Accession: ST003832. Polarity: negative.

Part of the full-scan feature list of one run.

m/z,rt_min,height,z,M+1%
549.090,4.56,1.2e5,-,-
407.029,4.56,1.1e5,-,-
89.047,4.56,1.1e5,-,-
330.028,4.56,9.9e4,-,-
487.054,4.56,9.1e4,-,-
221.042,4.56,8.4e4,-,-
117.023,4.56,7.8e4,-,-
121.041,4.56,6.1e4,-,-
220.943,4.56,6.0e4,-,-
205.160,4.56,5.8e4,-,-
147.045,4.56,5.6e4,-,-
289.102,4.56,5.4e4,-,-
381.086,4.56,5.1e4,-,-
185.119,4.56,4.8e4,-,-
74.033,4.56,4.6e4,-,-
238.072,4.56,4.2e4,-,-
443.094,4.56,4.2e4,-,-
112.999,4.56,3.9e4,-,-
365.054,4.58,2.2e5,-,-
345.064,4.58,2.1e5,-,-
130.051,4.58,1.3e5,-,-
436.092,4.58,7.6e4,-,-
221.116,4.58,6.2e4,-,-
188.020,4.58,5.1e4,-,-
88.041,4.61,6.1e4,-,-
396.051,4.63,7.2e4,-,-
253.020,4.63,8.9e4,-,-
137.025,4.63,5.7e4,-,-
145.034,4.63,5.0e4,-,-
116.986,4.66,8.9e4,-,-
117.025,4.66,7.5e4,-,-
171.067,4.66,6.3e4,-,-
156.031,4.66,5.5e4,-,-
185.082,4.66,5.4e4,-,-
157.051,4.66,4.8e4,-,-
152.036,4.66,4.7e4,-,-
344.068,4.66,4.3e4,-,-
103.040,4.66,4.2e4,-,-
275.041,4.66,4.0e4,-,-
653.102,4.68,1.5e5,-,-
709.074,4.68,1.0e5,-,-
481.024,4.68,9.3e4,-,-
436.055,4.68,9.2e4,-,-
186.041,4.68,6.0e4,-,-
900.180,4.68,5.1e4,-,-
117.054,4.68,4.7e4,-,-
119.035,4.68,4.3e4,-,-
621.077,4.68,4.1e4,-,-
143.035,4.71,5.3e4,-,-
122.025,4.71,4.0e4,-,-
154.015,4.73,5.6e4,-,-
219.051,4.73,5.5e4,-,-
111.056,4.73,4.7e4,-,-
473.036,4.76,9.3e4,-,-
305.069,4.76,8.2e4,-,-
213.187,4.76,4.3e4,-,-
654.106,4.76,3.9e4,1,65
114.936,4.78,5.6e4,-,-
89.047,4.78,5.2e4,-,-
453.071,4.78,4.4e4,-,-
96.009,4.78,4.3e4,-,-
368.056,4.80,1.1e5,-,-
412.088,4.80,4.1e4,-,-
346.059,4.81,2.0e5,-,-
101.036,4.81,6.7e4,-,-
221.042,4.81,5.5e4,-,-
117.024,4.81,5.1e4,-,-
841.158,4.83,1.3e5,-,-
202.012,4.83,6.7e4,-,-
764.569,4.83,4.8e4,-,-
157.051,4.83,4.6e4,-,-
146.025,4.83,4.0e4,-,-
420.060,4.85,1.1e5,-,-
425.058,4.85,1.0e5,1,13
288.976,4.85,5.6e4,-,-
425.075,4.85,4.6e4,-,-
316.068,4.85,4.3e4,-,-
105.019,4.86,3.0e5,-,-
407.100,4.86,1.1e5,-,-
228.052,4.86,9.4e4,-,-
469.119,4.86,9.0e4,-,-
91.040,4.86,8.8e4,-,-
428.069,4.86,6.5e4,-,-
100.041,4.86,6.1e4,-,-
145.009,4.86,5.8e4,-,-
179.057,4.86,5.2e4,-,-
247.027,4.86,5.1e4,-,-
204.024,4.86,4.9e4,-,-
325.005,4.86,4.7e4,-,-
268.047,4.86,4.7e4,-,-
347.063,4.86,3.9e4,-,-
369.058,4.86,3.9e4,-,-
129.014,4.88,6.4e4,-,-
257.031,4.88,4.1e4,-,-
112.040,4.88,4.0e4,-,-
221.042,4.88,3.9e4,-,-
185.155,4.91,3.9e4,-,-
447.096,4.93,8.3e4,-,-
146.046,4.93,3.0e5,-,-
840.160,4.93,7.2e4,-,-
